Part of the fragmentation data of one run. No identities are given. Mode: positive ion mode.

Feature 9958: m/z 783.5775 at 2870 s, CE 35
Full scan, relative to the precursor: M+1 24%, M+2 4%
416.475 Th / 57; 440.227 Th / 35; 488.422 Th / 73; 502.459 Th / 1000; 503.398 Th / 238
520.413 Th / 256; 521.195 Th / 196; 571.883 Th / 36; 592.307 Th / 47; 599.763 Th / 129

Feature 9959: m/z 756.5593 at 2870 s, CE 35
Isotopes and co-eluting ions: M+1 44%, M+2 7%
339.354 Th / 45; 496.422 Th / 750; 500.534 Th / 1000; 501.701 Th / 60; 518.072 Th / 185
518.717 Th / 114; 544.375 Th / 237; 545.520 Th / 149; 553.600 Th / 122; 554.352 Th / 73
559.537 Th / 53; 563.749 Th / 80; 573.528 Th / 238; 576.572 Th / 172; 601.549 Th / 52
637.272 Th / 68; 644.561 Th / 194; 725.123 Th / 134; 727.726 Th / 62; 733.206 Th / 96
738.559 Th / 125; 741.305 Th / 52

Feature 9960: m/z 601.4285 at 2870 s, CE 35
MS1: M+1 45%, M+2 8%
191.227 Th / 39; 203.201 Th / 46; 207.211 Th / 50; 209.113 Th / 40; 221.128 Th / 263
247.299 Th / 34; 287.334 Th / 40; 300.184 Th / 43; 301.291 Th / 79; 377.369 Th / 46
392.744 Th / 33; 393.388 Th / 156; 421.329 Th / 41; 435.231 Th / 45; 453.327 Th / 34
491.367 Th / 246; 508.316 Th / 60; 509.389 Th / 396; 527.512 Th / 33; 565.341 Th / 120
583.366 Th / 1000

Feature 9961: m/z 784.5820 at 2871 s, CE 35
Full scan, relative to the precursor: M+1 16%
367.186 Th / 100; 369.374 Th / 77; 387.398 Th / 532; 431.318 Th / 72; 479.119 Th / 110
488.808 Th / 195; 498.420 Th / 72; 500.381 Th / 179; 502.235 Th / 451; 503.433 Th / 651
504.516 Th / 195; 521.411 Th / 71; 522.530 Th / 367; 561.991 Th / 257; 600.522 Th / 103
643.322 Th / 1000; 716.272 Th / 66; 742.447 Th / 97; 752.102 Th / 95; 762.566 Th / 129
766.471 Th / 166; 768.477 Th / 146

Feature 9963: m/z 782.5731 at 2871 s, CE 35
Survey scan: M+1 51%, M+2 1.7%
443.399 Th / 76; 456.885 Th / 78; 474.486 Th / 131; 477.568 Th / 212; 498.130 Th / 85
502.352 Th / 1000; 520.260 Th / 338; 599.265 Th / 71; 600.328 Th / 105

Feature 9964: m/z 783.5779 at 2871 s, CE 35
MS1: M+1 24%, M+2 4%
443.263 Th / 60; 446.664 Th / 40; 502.405 Th / 1000; 503.407 Th / 248; 520.396 Th / 611
521.764 Th / 217; 599.501 Th / 328; 600.636 Th / 39; 641.432 Th / 40; 735.336 Th / 41
764.720 Th / 45

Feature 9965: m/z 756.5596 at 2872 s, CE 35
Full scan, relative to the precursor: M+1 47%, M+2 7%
249.302 Th / 118; 335.347 Th / 192; 347.264 Th / 146; 419.744 Th / 155; 473.534 Th / 48
496.293 Th / 1000; 499.464 Th / 90; 500.401 Th / 731; 544.245 Th / 35; 545.435 Th / 42
573.473 Th / 284; 615.698 Th / 42; 697.208 Th / 59; 701.814 Th / 202; 710.035 Th / 166
727.674 Th / 252; 738.750 Th / 31; 740.213 Th / 114

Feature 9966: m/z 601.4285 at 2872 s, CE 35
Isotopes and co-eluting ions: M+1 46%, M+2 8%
203.247 Th / 45; 207.233 Th / 41; 209.242 Th / 41; 221.117 Th / 260; 286.309 Th / 31
287.322 Th / 43; 301.189 Th / 65; 375.330 Th / 57; 377.288 Th / 37; 392.816 Th / 38
393.438 Th / 102; 425.312 Th / 35; 491.387 Th / 245; 508.652 Th / 82; 509.363 Th / 292
565.398 Th / 85; 583.335 Th / 1000

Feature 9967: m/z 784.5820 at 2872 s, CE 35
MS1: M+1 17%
368.883 Th / 36; 374.311 Th / 99; 387.333 Th / 525; 426.386 Th / 62; 490.705 Th / 126
502.467 Th / 94; 520.253 Th / 121; 521.648 Th / 167; 522.567 Th / 192; 524.480 Th / 44
625.264 Th / 160; 641.237 Th / 74; 643.471 Th / 1000; 644.709 Th / 98; 656.144 Th / 204
671.544 Th / 96; 672.508 Th / 129; 723.566 Th / 98; 738.362 Th / 40; 747.965 Th / 46
754.984 Th / 48; 766.076 Th / 144

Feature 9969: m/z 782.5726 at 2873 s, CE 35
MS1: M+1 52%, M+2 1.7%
288.914 Th / 74; 443.173 Th / 47; 461.754 Th / 96; 500.151 Th / 35; 502.340 Th / 1000
520.198 Th / 698; 520.805 Th / 98; 525.441 Th / 144; 553.186 Th / 306; 554.253 Th / 50
599.746 Th / 147; 685.314 Th / 40; 765.394 Th / 79

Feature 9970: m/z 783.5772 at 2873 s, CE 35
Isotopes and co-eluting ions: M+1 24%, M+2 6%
443.494 Th / 140; 476.303 Th / 48; 502.392 Th / 1000; 503.475 Th / 94; 520.480 Th / 570
521.446 Th / 51; 575.518 Th / 42; 599.484 Th / 43; 654.928 Th / 106; 684.979 Th / 86
748.485 Th / 108; 765.611 Th / 151

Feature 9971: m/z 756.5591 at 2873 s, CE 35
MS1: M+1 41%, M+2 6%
317.372 Th / 104; 463.422 Th / 64; 478.360 Th / 1000; 495.521 Th / 144; 496.281 Th / 241
500.295 Th / 457; 502.318 Th / 92; 532.191 Th / 357; 545.569 Th / 111; 573.552 Th / 208
615.833 Th / 94; 738.178 Th / 316

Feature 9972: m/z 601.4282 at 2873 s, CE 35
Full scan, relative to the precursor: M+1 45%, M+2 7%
185.213 Th / 34; 207.236 Th / 41; 209.252 Th / 44; 221.104 Th / 301; 223.054 Th / 31
247.113 Th / 34; 287.316 Th / 36; 300.222 Th / 36; 301.240 Th / 79; 367.232 Th / 52
375.208 Th / 43; 377.214 Th / 39; 393.307 Th / 134; 421.393 Th / 33; 425.371 Th / 42
442.331 Th / 34; 491.433 Th / 312; 508.256 Th / 51; 509.297 Th / 387; 545.357 Th / 30
565.403 Th / 125; 583.321 Th / 1000

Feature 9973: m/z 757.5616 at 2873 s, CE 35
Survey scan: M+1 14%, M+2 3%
285.072 Th / 158; 341.027 Th / 142; 389.026 Th / 83; 409.227 Th / 99; 418.417 Th / 158
478.384 Th / 1000; 479.529 Th / 941; 496.409 Th / 702; 497.413 Th / 185; 500.404 Th / 850
501.295 Th / 176; 518.303 Th / 138; 528.577 Th / 125; 574.560 Th / 186; 615.506 Th / 83
633.080 Th / 173; 693.865 Th / 360; 697.599 Th / 210; 711.313 Th / 169; 714.806 Th / 207
739.649 Th / 205; 741.324 Th / 167

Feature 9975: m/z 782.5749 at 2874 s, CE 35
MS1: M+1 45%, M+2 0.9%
281.118 Th / 75; 336.869 Th / 53; 361.176 Th / 87; 372.414 Th / 58; 382.343 Th / 228
500.955 Th / 33; 502.308 Th / 1000; 503.571 Th / 190; 505.055 Th / 118; 520.147 Th / 413
599.365 Th / 72; 617.558 Th / 35; 648.108 Th / 167; 726.770 Th / 120; 746.975 Th / 85
759.737 Th / 31

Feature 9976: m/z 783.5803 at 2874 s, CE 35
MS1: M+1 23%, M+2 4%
223.065 Th / 59; 402.370 Th / 198; 478.587 Th / 85; 502.293 Th / 1000; 503.022 Th / 167
520.428 Th / 604; 521.409 Th / 112; 599.698 Th / 84; 725.654 Th / 33; 765.351 Th / 84
781.216 Th / 94

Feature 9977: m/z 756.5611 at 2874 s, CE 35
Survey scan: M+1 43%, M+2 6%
398.322 Th / 67; 417.244 Th / 90; 458.113 Th / 95; 478.401 Th / 218; 496.097 Th / 421
500.440 Th / 1000; 544.220 Th / 55; 545.317 Th / 43; 573.186 Th / 76; 589.578 Th / 75
594.595 Th / 55; 614.409 Th / 65; 643.305 Th / 83; 649.685 Th / 108; 658.651 Th / 41
712.578 Th / 43; 728.194 Th / 180; 738.207 Th / 41

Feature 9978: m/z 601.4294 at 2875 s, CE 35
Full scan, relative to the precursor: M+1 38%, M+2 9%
181.234 Th / 31; 209.114 Th / 44; 221.121 Th / 221; 222.209 Th / 35; 287.251 Th / 64
299.227 Th / 40; 300.167 Th / 31; 301.209 Th / 53; 311.292 Th / 34; 357.287 Th / 38
367.347 Th / 37; 375.409 Th / 55; 377.317 Th / 33; 391.287 Th / 39; 393.195 Th / 156
421.354 Th / 36; 425.350 Th / 32; 491.352 Th / 220; 508.473 Th / 31; 509.400 Th / 337
565.332 Th / 75; 583.325 Th / 1000

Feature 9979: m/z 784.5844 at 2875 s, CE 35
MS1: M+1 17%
339.064 Th / 31; 387.390 Th / 192; 482.193 Th / 38; 490.301 Th / 243; 500.151 Th / 68
502.274 Th / 104; 503.531 Th / 128; 504.417 Th / 154; 520.626 Th / 42; 521.538 Th / 72
522.636 Th / 129; 556.370 Th / 65; 583.116 Th / 35; 601.384 Th / 185; 624.035 Th / 31
643.314 Th / 1000; 655.667 Th / 62; 656.485 Th / 52; 671.410 Th / 50; 742.238 Th / 59
748.278 Th / 46

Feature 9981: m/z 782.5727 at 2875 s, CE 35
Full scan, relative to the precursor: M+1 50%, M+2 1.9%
502.375 Th / 1000; 506.098 Th / 67; 507.297 Th / 49; 520.371 Th / 405; 599.600 Th / 279
641.312 Th / 64; 721.473 Th / 146; 753.067 Th / 125

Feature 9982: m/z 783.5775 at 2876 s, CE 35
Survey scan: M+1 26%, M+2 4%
372.160 Th / 33; 456.447 Th / 33; 478.048 Th / 35; 502.518 Th / 1000; 503.500 Th / 102
520.417 Th / 429; 521.721 Th / 44; 541.213 Th / 32; 599.247 Th / 102; 628.472 Th / 39
765.024 Th / 43

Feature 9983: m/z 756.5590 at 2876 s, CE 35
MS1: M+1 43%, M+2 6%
235.250 Th / 49; 335.410 Th / 108; 425.384 Th / 68; 426.814 Th / 72; 441.241 Th / 193
478.305 Th / 433; 496.470 Th / 801; 500.504 Th / 1000; 502.331 Th / 57; 545.252 Th / 97
600.336 Th / 129; 615.038 Th / 165; 635.799 Th / 105; 685.271 Th / 60; 738.728 Th / 159

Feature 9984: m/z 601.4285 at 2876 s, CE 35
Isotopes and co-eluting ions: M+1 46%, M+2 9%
181.198 Th / 30; 203.192 Th / 55; 207.266 Th / 34; 221.128 Th / 268; 247.273 Th / 30
287.282 Th / 55; 299.347 Th / 40; 301.335 Th / 76; 367.315 Th / 34; 375.131 Th / 60
391.283 Th / 36; 393.337 Th / 150; 421.290 Th / 45; 491.445 Th / 266; 508.352 Th / 51
509.416 Th / 328; 527.199 Th / 32; 547.408 Th / 32; 565.404 Th / 126; 583.383 Th / 1000

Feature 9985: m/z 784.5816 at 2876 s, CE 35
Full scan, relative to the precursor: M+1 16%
289.331 Th / 101; 324.091 Th / 153; 349.219 Th / 62; 350.825 Th / 68; 387.242 Th / 329
502.380 Th / 374; 503.483 Th / 516; 504.554 Th / 531; 507.616 Th / 118; 519.227 Th / 246
522.156 Th / 871; 546.406 Th / 187; 599.842 Th / 130; 601.140 Th / 184; 643.544 Th / 1000
709.374 Th / 67; 711.030 Th / 320; 756.259 Th / 144; 765.847 Th / 92; 766.657 Th / 56
767.598 Th / 129; 768.568 Th / 74

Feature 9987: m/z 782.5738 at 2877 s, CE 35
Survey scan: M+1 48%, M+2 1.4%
329.332 Th / 92; 406.041 Th / 384; 443.356 Th / 85; 455.436 Th / 71; 463.896 Th / 108
501.499 Th / 165; 502.341 Th / 1000; 520.304 Th / 834; 526.461 Th / 94; 557.869 Th / 170
715.362 Th / 54; 764.375 Th / 187

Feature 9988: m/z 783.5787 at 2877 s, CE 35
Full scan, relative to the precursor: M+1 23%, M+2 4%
382.318 Th / 32; 500.131 Th / 67; 502.345 Th / 1000; 503.360 Th / 106; 520.179 Th / 459
521.350 Th / 35; 545.476 Th / 46; 600.173 Th / 101; 671.604 Th / 65

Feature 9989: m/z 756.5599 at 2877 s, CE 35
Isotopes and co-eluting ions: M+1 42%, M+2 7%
387.375 Th / 61; 478.284 Th / 344; 494.937 Th / 140; 496.265 Th / 660; 500.274 Th / 1000
501.144 Th / 64; 503.285 Th / 73; 518.536 Th / 76; 519.393 Th / 165; 527.551 Th / 101
545.453 Th / 54; 554.146 Th / 168; 562.065 Th / 96; 573.203 Th / 87; 574.045 Th / 134
609.411 Th / 139; 614.617 Th / 268; 724.390 Th / 106; 728.597 Th / 86; 729.448 Th / 143
737.468 Th / 197; 740.449 Th / 76

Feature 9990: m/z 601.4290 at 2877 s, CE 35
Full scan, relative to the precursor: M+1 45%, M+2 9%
191.159 Th / 31; 207.238 Th / 36; 209.198 Th / 64; 221.128 Th / 285; 247.144 Th / 44
285.354 Th / 31; 287.245 Th / 44; 299.188 Th / 33; 301.209 Th / 77; 311.330 Th / 31
313.237 Th / 34; 357.191 Th / 35; 367.218 Th / 33; 375.334 Th / 58; 377.308 Th / 52
393.236 Th / 193; 491.343 Th / 237; 508.164 Th / 40; 509.384 Th / 370; 565.378 Th / 129
583.312 Th / 1000

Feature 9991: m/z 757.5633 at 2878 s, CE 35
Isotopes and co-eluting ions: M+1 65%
333.049 Th / 34; 351.137 Th / 44; 416.370 Th / 171; 441.464 Th / 38; 478.496 Th / 417
479.210 Th / 219; 496.239 Th / 635; 497.390 Th / 201; 500.300 Th / 1000; 501.485 Th / 488
518.233 Th / 53; 544.886 Th / 31; 546.477 Th / 75; 576.816 Th / 57; 590.035 Th / 83
599.475 Th / 42; 651.294 Th / 109; 679.474 Th / 49; 707.676 Th / 101; 713.266 Th / 68
721.412 Th / 60; 739.382 Th / 51

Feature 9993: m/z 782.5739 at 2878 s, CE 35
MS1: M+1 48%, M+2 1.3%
255.975 Th / 60; 385.295 Th / 31; 502.370 Th / 1000; 503.308 Th / 171; 520.309 Th / 646
573.222 Th / 58; 631.773 Th / 38; 672.283 Th / 38; 673.253 Th / 87; 703.025 Th / 47

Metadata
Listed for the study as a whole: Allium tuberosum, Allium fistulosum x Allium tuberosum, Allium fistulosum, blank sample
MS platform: LTQ-FT (Thermo Fisher Scientific)
Sample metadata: tissue: leaf; cultivar: Nakamidori; organism: Allium fistulosum x Allium tuberosum
Data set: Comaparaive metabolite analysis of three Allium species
